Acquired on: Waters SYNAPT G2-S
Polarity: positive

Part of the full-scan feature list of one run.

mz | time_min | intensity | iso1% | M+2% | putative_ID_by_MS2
725.2281 | 1.04 | 1.6e3 | - | - |
663.4514 | 1.18 | 4.1e5 | 41 | - | Tris(2,4-di-tert-butylphenyl)phosphate, C42H63O4P [M+H]+
795.6262 | 1.18 | 1.1e5 | 57 | 19 |
327.0779 | 1.18 | 7.0e4 | - | - |
607.3889 | 1.18 | 4.3e4 | - | - |
812.6538 | 1.18 | 3.7e4 | 60 | - |
721.5046 | 1.18 | 3.6e4 | - | - |
833.5834 | 1.18 | 1.8e4 | - | - |
846.7521 | 1.25 | 7.4e5 | 54 | - | TG 50:3, C53H96O6 [M+NH4]+
575.5013 | 1.25 | 4.9e5 | 35 | - |
601.5167 | 1.25 | 2.9e5 | 41 | - |
430.2426 | 1.25 | 1.5e5 | - | - |
844.7361 | 1.25 | 1.4e5 | 56 | - |
820.7356 | 1.25 | 1.1e5 | 53 | - | TG 48:2, C51H94O6 [M+NH4]+
599.5011 | 1.25 | 1.0e5 | 39 | - |
573.4856 | 1.25 | 8.5e4 | 37 | - |
549.4855 | 1.25 | 8.2e4 | 37 | - |
269.2261 | 1.25 | 4.3e4 | - | - |
842.7200 | 1.25 | 3.9e4 | - | - |
647.5004 | 1.25 | 3.2e4 | - | - |
630.6160 | 1.25 | 3.1e4 | 47 | - |
604.6002 | 1.25 | 2.6e4 | - | - |
632.6303 | 1.25 | 2.0e4 | 40 | - |
621.4855 | 1.25 | 1.6e4 | - | - |
816.7044 | 1.25 | 1.5e4 | - | - |
794.7188 | 1.25 | 1.4e4 | 52 | - |
152.0622 | 1.25 | 9.2e3 | - | - |
793.7073 | 1.25 | 8.1e3 | - | - |
832.7368 | 1.25 | 6.7e3 | 61 | - |
829.7226 | 1.25 | 6.5e3 | 83 | - |
109.1012 | 1.25 | 5.8e3 | - | - |
589.5156 | 1.25 | 5.7e3 | - | - |
841.6637 | 1.25 | 4.9e3 | 58 | - |
159.1170 | 1.25 | 4.8e3 | - | - |
201.1637 | 1.25 | 4.8e3 | - | - |
133.1012 | 1.25 | 4.2e3 | - | - |
168.0807 | 1.25 | 3.9e3 | - | - |
118.0650 | 1.25 | 3.9e3 | - | - |
135.0805 | 1.25 | 2.6e3 | - | - |
326.9656 | 1.25 | 2.1e3 | - | - |
848.7668 | 1.33 | 9.8e5 | 51 | - | TG 50:2, C53H98O6 [M+NH4]+
385.2732 | 1.33 | 7.6e5 | 24 | - | C25H37O3+
577.5164 | 1.33 | 5.0e5 | 34 | 8 |
373.2346 | 1.33 | 8.4e4 | - | - |
822.7503 | 1.33 | 8.0e4 | 48 | 30 |
119.0856 | 1.33 | 7.0e4 | - | - |
133.0860 | 1.33 | 6.1e4 | - | - |
387.2853 | 1.33 | 5.8e4 | - | - |
239.1489 | 1.33 | 5.7e4 | - | - |
195.1226 | 1.33 | 4.2e4 | - | - |
551.4999 | 1.33 | 4.0e4 | 35 | 8 |
283.1746 | 1.33 | 3.4e4 | - | - |
177.1121 | 1.33 | 3.2e4 | - | - |
614.4811 | 1.33 | 2.8e4 | - | - |
556.4399 | 1.33 | 2.2e4 | - | - |
329.2086 | 1.33 | 1.9e4 | - | - |
361.2728 | 1.33 | 1.3e4 | - | - |
834.7515 | 1.33 | 1.2e4 | 55 | - |
836.7649 | 1.33 | 8.5e3 | 49 | - |
695.4995 | 1.33 | 7.7e3 | - | - |
533.3463 | 1.33 | 7.1e3 | - | - |
563.5010 | 1.33 | 5.6e3 | - | - |
131.0857 | 1.33 | 4.1e3 | - | - |
105.0698 | 1.33 | 3.9e3 | - | - |
107.0858 | 1.33 | 3.6e3 | - | - |
603.5316 | 1.39 | 2.4e5 | 37 | 15 |
658.5073 | 1.39 | 2.8e4 | - | - |
722.5056 | 1.39 | 2.0e4 | - | - |
551.3388 | 1.39 | 1.9e4 | - | - |
600.4655 | 1.39 | 1.5e4 | - | - |
819.5136 | 1.39 | 1.3e4 | - | - |
371.2266 | 1.39 | 7.6e3 | - | - |
415.2504 | 1.39 | 4.2e3 | - | - |
133.0647 | 1.39 | 4.0e3 | - | - |
591.5307 | 1.39 | 3.6e3 | - | - |
848.7092 | 1.39 | 3.1e3 | - | - |
165.0480 | 1.47 | 2.1e4 | - | - |
761.7342 | 1.47 | 1.1e4 | 53 | - |
631.5626 | 1.47 | 9.6e3 | - | - |
612.1800 | 1.47 | 8.0e3 | - | - |
133.0761 | 1.53 | 2.5e5 | - | - | C8H9N2+
791.5571 | 1.53 | 5.3e4 | - | - |
769.4666 | 1.53 | 2.0e4 | - | - |
833.5848 | 1.60 | 4.8e5 | - | - |
844.5219 | 1.60 | 1.6e5 | - | - |
821.5778 | 1.60 | 2.8e4 | - | - |
842.5027 | 1.60 | 1.4e4 | - | - |
806.5668 | 1.68 | 6.3e6 | - | - | C46H80NO8P [M+H]+
782.5668 | 1.68 | 4.0e6 | 46 | - |
780.5507 | 1.68 | 8.7e5 | 45 | - |
804.5504 | 1.68 | 4.6e5 | 47 | - |
812.6090 | 1.68 | 2.3e5 | 32 | 13 | C46H87NO8P+
820.5229 | 1.68 | 7.4e4 | 41 | 20 |
778.5354 | 1.68 | 7.0e4 | 46 | - |
796.5804 | 1.68 | 3.0e4 | - | - |
820.5823 | 1.68 | 2.8e4 | - | - |
818.5077 | 1.68 | 1.4e4 | - | - |
784.5797 | 1.74 | 1.5e6 | 37 | - |
786.5969 | 1.74 | 1.4e6 | 41 | - | C44H85NO8P+
768.5506 | 1.74 | 2.9e5 | - | - |
766.5328 | 1.74 | 1.7e5 | - | - |
732.5507 | 1.74 | 1.7e5 | 41 | - |
792.5512 | 1.74 | 1.6e5 | 41 | 26 |
790.5355 | 1.74 | 1.3e5 | - | - |
623.5006 | 1.74 | 9.7e4 | 42 | - |
796.5238 | 1.74 | 9.0e4 | - | - |
740.5195 | 1.74 | 7.3e4 | 44 | 30 |
838.5556 | 1.74 | 5.4e4 | 49 | - |
770.5607 | 1.74 | 5.3e4 | - | - |
754.5350 | 1.74 | 4.2e4 | - | - |
763.5917 | 1.74 | 4.0e4 | 16 | - |
730.5346 | 1.74 | 3.6e4 | - | - |
651.5312 | 1.74 | 2.9e4 | 42 | 21 |
824.5580 | 1.74 | 2.8e4 | 35 | - |
762.5037 | 1.74 | 2.5e4 | 46 | - |
814.5548 | 1.74 | 2.4e4 | 44 | - |
746.5645 | 1.74 | 2.0e4 | 44 | - |
124.9999 | 1.74 | 1.8e4 | - | - |
799.5405 | 1.74 | 1.8e4 | 39 | - |
738.5035 | 1.74 | 1.6e4 | 47 | - |
758.5163 | 1.74 | 1.2e4 | - | - |
842.5851 | 1.74 | 8.8e3 | - | - |
752.5195 | 1.74 | 6.7e3 | - | - |
496.3383 | 1.83 | 4.6e6 | - | - | LPC 16:0, C24H50NO7P [M+H]+
184.0733 | 1.83 | 5.9e5 | 5 | - |
627.5320 | 1.83 | 2.4e5 | 43 | 14 |
385.2726 | 1.83 | 1.0e5 | 26 | - |
716.5193 | 1.83 | 6.7e4 | - | - |
734.5650 | 1.83 | 6.7e4 | 36 | - |
784.4886 | 1.83 | 4.9e4 | - | - |
625.5151 | 1.83 | 4.1e4 | 42 | - |
518.3205 | 1.83 | 4.1e4 | - | - |
133.0859 | 1.83 | 3.8e4 | - | - |
836.5406 | 1.83 | 3.6e4 | 51 | - |
594.3724 | 1.83 | 3.6e4 | - | - |
812.5394 | 1.83 | 3.2e4 | 47 | - |
772.5449 | 1.83 | 3.2e4 | - | - |
327.2009 | 1.83 | 2.8e4 | - | - |
744.5500 | 1.83 | 2.8e4 | 44 | - |
177.1120 | 1.83 | 2.4e4 | - | - |
806.4203 | 1.83 | 2.3e4 | - | - |
313.2731 | 1.83 | 2.3e4 | - | - |
337.2728 | 1.83 | 2.1e4 | - | - |
341.3043 | 1.83 | 1.7e4 | - | - |
562.3453 | 1.83 | 1.3e4 | - | - |
830.5129 | 1.83 | 1.3e4 | - | - |
847.5475 | 1.83 | 1.2e4 | - | - |
810.5236 | 1.83 | 9.2e3 | - | - |
800.5754 | 1.83 | 6.6e3 | - | - |
321.1306 | 1.89 | 4.3e4 | 13 | - |
305.1567 | 1.89 | 1.4e4 | - | - |
349.1827 | 1.89 | 1.2e4 | - | - |
577.5168 | 1.97 | 1.3e5 | - | - |
846.7523 | 1.97 | 1.2e5 | 54 | - |
277.1046 | 1.97 | 2.4e4 | - | - |
844.7362 | 1.97 | 1.9e4 | - | - |
820.7363 | 1.97 | 1.8e4 | - | - |
261.1308 | 1.97 | 9.5e3 | - | - |
825.7697 | 1.97 | 4.5e3 | - | - |
233.0783 | 1.97 | 4.3e3 | - | - |
373.2340 | 1.97 | 3.8e3 | - | - |
834.7502 | 1.97 | 3.4e3 | 55 | - |
721.5032 | 1.97 | 3.4e3 | - | - |
197.0808 | 1.97 | 2.6e3 | - | - |
843.7247 | 1.97 | 2.3e3 | - | - |
430.2425 | 1.97 | 2.2e3 | - | - |
128.0622 | 1.97 | 2.0e3 | - | - |
630.6168 | 1.97 | 1.7e3 | - | - |
848.7677 | 2.04 | 2.7e5 | 53 | - | TG 50:2, C53H98O6 [M+NH4]+
822.7512 | 2.04 | 2.3e4 | - | - |
514.2826 | 2.04 | 6.3e3 | - | - |
795.6250 | 2.04 | 5.9e3 | - | - |
812.6572 | 2.04 | 3.6e3 | - | - |
792.7032 | 2.04 | 2.6e3 | - | - |
763.7488 | 2.04 | 2.3e3 | - | - |
837.7682 | 2.04 | 2.1e3 | - | - |
725.4443 | 2.04 | 2.0e3 | - | - |
335.2789 | 2.04 | 1.9e3 | - | - |
529.4120 | 2.04 | 1.9e3 | - | - |
794.7207 | 2.10 | 3.0e3 | - | - |
816.7106 | 2.10 | 2.0e3 | - | - |
824.5742 | 2.10 | 1.9e3 | - | - |
771.5776 | 2.10 | 1.7e3 | - | - |
829.5539 | 2.18 | 3.9e3 | - | - |
802.4728 | 2.18 | 2.4e3 | - | - |
816.6380 | 2.18 | 2.2e3 | - | - |
771.5593 | 2.18 | 2.0e3 | - | - |
153.0671 | 2.18 | 1.7e3 | - | - |
841.6561 | 2.18 | 1.7e3 | - | - |
136.0395 | 2.24 | 3.9e3 | - | - |
797.5853 | 2.24 | 1.9e3 | - | - |
538.1622 | 2.24 | 1.8e3 | - | - |
849.5597 | 2.24 | 1.6e3 | - | - |
848.5747 | 2.24 | 1.6e3 | - | - |
807.4165 | 2.32 | 2.1e3 | - | - |
836.2381 | 2.32 | 2.0e3 | - | - |
842.5901 | 2.32 | 1.8e3 | - | - |
828.5094 | 2.38 | 4.8e3 | 38 | - |
415.0357 | 2.38 | 2.6e3 | - | - |
613.1809 | 2.38 | 2.6e3 | 46 | - |
847.5331 | 2.38 | 1.9e3 | - | - |
536.1631 | 2.47 | 5.0e3 | - | - |
688.1972 | 2.47 | 2.0e3 | - | - |
774.5885 | 2.47 | 1.8e3 | - | - |
813.6809 | 2.53 | 2.8e4 | 48 | - | C47H94N2O6P+
787.6658 | 2.53 | 2.7e4 | 50 | 15 |
815.6959 | 2.53 | 1.9e4 | 52 | - | SM 42:1;O2, C47H95N2O6P [M+H]+
785.6498 | 2.53 | 5.4e3 | 52 | - |
811.6656 | 2.53 | 3.6e3 | 66 | - |
820.5407 | 2.53 | 3.0e3 | - | - |
759.6346 | 2.53 | 2.8e3 | 39 | - |
844.6813 | 2.53 | 1.9e3 | - | - |
363.1405 | 2.53 | 1.8e3 | - | - |
773.6485 | 2.53 | 1.7e3 | - | - |
356.0699 | 2.53 | 1.7e3 | - | - |
650.4361 | 2.53 | 1.6e3 | - | - |
801.6817 | 2.59 | 6.3e3 | 49 | - |
676.4148 | 2.59 | 2.0e3 | - | - |
703.5719 | 2.67 | 1.1e4 | 46 | 13 |
622.4041 | 2.67 | 2.2e3 | - | - |
606.3745 | 2.67 | 1.8e3 | - | - |
636.3833 | 2.67 | 1.7e3 | - | - |
577.3647 | 2.67 | 1.6e3 | - | - |
319.1149 | 2.73 | 9.4e3 | 14 | - |
580.3585 | 2.73 | 5.0e3 | 30 | - |
819.7893 | 2.73 | 1.8e3 | - | - |
464.2780 | 2.81 | 8.5e3 | 26 | - |
169.1337 | 2.81 | 4.7e3 | - | - |
150.0554 | 2.81 | 2.4e3 | - | - |
779.1484 | 2.87 | 3.3e3 | 78 | 52 |
226.1800 | 2.87 | 2.9e3 | - | - |
568.3374 | 2.95 | 4.4e4 | 32 | 14 | LPC 22:6, C30H50NO7P [M+H]+
209.1537 | 2.95 | 2.3e3 | - | - |
705.1290 | 3.01 | 3.0e3 | 71 | 58 |
137.0460 | 3.01 | 2.5e3 | - | - |
544.3372 | 3.07 | 3.6e4 | 33 | - | C28H50NO7P [M+H]+
801.6895 | 3.07 | 1.7e3 | - | - |
582.2935 | 3.16 | 4.0e3 | 25 | - |
606.2926 | 3.16 | 3.9e3 | 35 | 22 |
566.3195 | 3.16 | 1.7e3 | 58 | - |
524.3686 | 3.22 | 8.3e4 | 26 | 5 | LPC 18:0, C26H54NO7P [M+H]+
520.3374 | 3.22 | 6.7e4 | 29 | - | LPC 18:2, C26H50NO7P [M+H]+
546.3508 | 3.22 | 1.0e4 | 24 | 13 |
385.2724 | 3.22 | 8.1e3 | 29 | - |
542.3206 | 3.22 | 6.7e3 | 29 | - |
362.2760 | 3.22 | 3.1e3 | - | - |
528.3035 | 3.22 | 2.9e3 | - | - |
564.2457 | 3.22 | 2.0e3 | - | - |
500.2967 | 3.22 | 1.7e3 | - | - |
590.3196 | 3.22 | 1.6e3 | - | - |
522.3525 | 3.30 | 5.2e4 | 27 | - |
502.2906 | 3.30 | 1.3e4 | 32 | 11 |
558.2929 | 3.30 | 7.5e3 | 23 | - |
562.3238 | 3.30 | 7.0e3 | 35 | 14 |
560.3073 | 3.30 | 5.5e3 | 32 | - |
510.3535 | 3.30 | 2.9e3 | 34 | - |
540.2452 | 3.30 | 2.5e3 | - | - |
442.3512 | 3.30 | 2.2e3 | - | - |
506.3580 | 3.30 | 1.6e3 | - | - |
849.4373 | 3.30 | 1.6e3 | - | - |
387.2874 | 3.30 | 1.6e3 | - | - |
526.2901 | 3.36 | 1.3e4 | 31 | - |
104.1071 | 3.36 | 5.4e3 | - | - |
496.3377 | 3.44 | 4.0e5 | 24 | 4 | LPC 16:0, C24H50NO7P [M+H]+
534.2930 | 3.44 | 3.0e4 | 27 | 12 |
518.3188 | 3.44 | 1.6e4 | 28 | - |
478.3272 | 3.44 | 8.8e3 | 27 | - |
337.2732 | 3.44 | 2.1e3 | - | - |
494.3221 | 3.50 | 1.2e4 | 27 | - |
500.2736 | 3.56 | 2.0e3 | 42 | - |
482.3589 | 3.56 | 1.8e3 | - | - |
751.2300 | 3.56 | 1.6e3 | - | - |
482.3218 | 3.64 | 5.6e3 | 29 | - |
194.1539 | 3.64 | 3.9e3 | - | - |
480.3066 | 3.64 | 3.5e3 | 36 | - |
651.5328 | 3.64 | 1.9e3 | 47 | - |
468.3064 | 3.64 | 1.5e3 | - | - |
627.5317 | 3.70 | 1.9e4 | 44 | 18 |
625.5159 | 3.70 | 2.8e3 | 52 | - |
153.1387 | 3.78 | 4.8e3 | 15 | - |
836.5407 | 3.78 | 4.6e3 | 58 | 27 |
812.5404 | 3.78 | 4.2e3 | 55 | 21 |
436.2810 | 3.78 | 3.5e3 | 27 | - |
514.5325 | 3.78 | 2.0e3 | 44 | - |
808.5102 | 3.78 | 2.0e3 | 39 | - |
478.2911 | 3.78 | 1.9e3 | - | - |
268.1036 | 3.84 | 4.3e4 | 13 | - |
136.0619 | 3.84 | 3.9e4 | 6 | - |
114.0662 | 3.84 | 9.9e3 | - | - |
454.2910 | 3.84 | 9.3e3 | 21 | - |
599.5005 | 3.84 | 5.3e3 | 42 | - |
313.2732 | 3.84 | 3.0e3 | 34 | - |
284.3307 | 3.92 | 2.4e3 | - | - |
142.0861 | 3.92 | 1.8e3 | - | - |
803.2424 | 3.92 | 1.6e3 | - | - |
302.1954 | 3.98 | 6.4e3 | 18 | - |
267.0582 | 3.98 | 2.8e3 | - | - |
283.0322 | 3.98 | 2.2e3 | - | - |
320.9879 | 3.98 | 1.9e3 | - | - |
113.0347 | 3.98 | 1.7e3 | - | - |
305.0137 | 3.98 | 1.6e3 | - | - |
343.0443 | 3.98 | 1.6e3 | - | - |
304.2994 | 4.12 | 1.7e4 | - | - |
332.3306 | 4.18 | 3.2e4 | 28 | 4 |
846.7591 | 4.18 | 2.1e3 | - | - |
254.1177 | 4.18 | 1.7e3 | - | - |
462.2656 | 4.26 | 9.1e4 | 26 | 8 |
498.2864 | 4.26 | 2.8e4 | 32 | 10 |
533.3232 | 4.26 | 2.1e4 | 28 | 10 |
554.2520 | 4.26 | 2.0e4 | 34 | 18 |
337.2520 | 4.26 | 1.5e4 | 25 | 6 |
592.2081 | 4.26 | 1.2e4 | 27 | 25 |
576.2344 | 4.26 | 9.4e3 | 32 | 16 |
538.2782 | 4.26 | 7.7e3 | 31 | 12 |
319.2413 | 4.26 | 6.1e3 | 31 | - |
227.1433 | 4.26 | 2.1e3 | - | - |
480.2760 | 4.32 | 4.8e4 | 28 | 10 |
516.2967 | 4.32 | 3.0e4 | 30 | 7 |
209.1324 | 4.32 | 5.2e3 | 22 | - |
560.2603 | 4.32 | 2.6e3 | - | - |
799.2451 | 4.40 | 8.3e3 | - | - |
550.6258 | 4.40 | 1.8e3 | - | - |
110.0350 | 4.46 | 1.5e4 | 5 | - |
652.3347 | 4.46 | 7.7e3 | 42 | 5 |
593.2148 | 4.46 | 2.4e3 | - | - |
725.2254 | 4.46 | 1.6e3 | - | - |
137.0463 | 4.52 | 6.1e5 | 5 | - |
119.0355 | 4.52 | 1.6e4 | 6 | - |
120.0194 | 4.52 | 1.9e3 | - | - |
212.9574 | 4.52 | 1.9e3 | - | - |
800.2460 | 4.60 | 6.4e3 | 78 | 48 |
159.0279 | 4.60 | 3.3e3 | - | - |
235.0141 | 4.60 | 1.7e3 | - | - |
160.0758 | 4.66 | 1.0e4 | 14 | - |
311.0389 | 4.66 | 3.6e3 | 15 | - |
175.0020 | 4.74 | 5.4e3 | 9 | 9 |
230.2478 | 4.74 | 2.2e3 | - | - |
180.0325 | 4.74 | 2.1e3 | - | - |
240.1018 | 4.79 | 8.3e4 | 16 | 1 |
360.3616 | 4.79 | 5.2e3 | 30 | - |
332.2429 | 4.88 | 1.9e3 | - | - |
260.1851 | 4.93 | 3.0e3 | - | - |
758.2188 | 4.99 | 2.3e4 | 75 | 64 |
684.2000 | 4.99 | 1.8e4 | 68 | 54 |
832.2376 | 4.99 | 1.6e4 | 79 | 68 |
762.2155 | 4.99 | 3.5e3 | - | - |
446.0513 | 4.99 | 3.4e3 | - | - |
444.0551 | 4.99 | 3.0e3 | - | - |
338.0494 | 4.99 | 3.0e3 | - | - |
448.0488 | 4.99 | 2.1e3 | - | - |
340.0464 | 4.99 | 2.0e3 | - | - |
377.1440 | 5.07 | 3.1e3 | - | - |
341.0171 | 5.07 | 1.8e3 | - | - |
208.1695 | 5.27 | 9.7e3 | - | - |
316.2112 | 5.27 | 2.0e3 | 23 | - |
181.1700 | 5.27 | 1.7e3 | - | - |
197.0065 | 5.27 | 1.6e3 | - | - |
234.9629 | 5.35 | 2.8e3 | - | - |
112.8959 | 5.41 | 1.7e3 | - | - |
305.3027 | 5.47 | 4.3e3 | - | - |
209.1724 | 5.55 | 1.6e3 | - | - |
800.2458 | 5.69 | 5.5e3 | 81 | 46 |
246.1698 | 5.74 | 1.7e4 | 15 | - |
187.0963 | 5.74 | 2.0e3 | - | - |
355.2626 | 5.82 | 5.1e3 | 24 | - |
208.0430 | 5.82 | 2.2e3 | - | - |
313.0847 | 5.82 | 2.2e3 | - | - |
335.0679 | 5.82 | 1.7e3 | - | - |
373.2729 | 5.88 | 2.6e3 | 20 | - |
169.1337 | 5.94 | 3.1e3 | 17 | - |
721.5032 | 5.94 | 2.8e3 | 55 | - |
290.1591 | 6.02 | 1.9e4 | 17 | - |
302.1954 | 6.02 | 3.5e3 | 19 | - |
240.2683 | 6.02 | 1.7e3 | - | - |
182.1905 | 6.02 | 1.6e3 | - | - |
361.2726 | 6.08 | 2.7e4 | 23 | - |
659.2556 | 6.08 | 6.6e3 | 35 | 25 |
570.2797 | 6.08 | 6.4e3 | 36 | 15 |
546.2803 | 6.08 | 5.8e3 | 23 | 15 |
385.2720 | 6.08 | 4.8e3 | 29 | - |
643.2828 | 6.08 | 4.3e3 | 39 | - |
621.3012 | 6.08 | 3.8e3 | 34 | - |
681.2365 | 6.08 | 2.7e3 | - | - |
269.2257 | 6.08 | 2.6e3 | - | - |
697.2079 | 6.08 | 2.2e3 | - | - |
363.2870 | 6.08 | 2.1e3 | - | - |
229.1547 | 6.08 | 1.6e3 | - | - |
603.2895 | 6.16 | 6.6e3 | 32 | 18 |
118.0865 | 6.16 | 3.5e3 | - | - |
251.1333 | 6.16 | 2.6e3 | - | - |
295.1205 | 6.16 | 2.1e3 | - | - |
281.1062 | 6.22 | 1.5e4 | 15 | - |
237.1165 | 6.22 | 9.6e3 | 19 | - |
799.2449 | 6.22 | 7.4e3 | - | - |
526.3105 | 6.22 | 4.0e3 | 32 | - |
240.2320 | 6.22 | 2.3e3 | 22 | - |
178.0432 | 6.22 | 2.0e3 | - | - |
144.0808 | 6.22 | 1.9e3 | - | - |
137.0463 | 6.30 | 8.6e5 | 5 | - |
291.0697 | 6.30 | 2.7e4 | 13 | 2 |
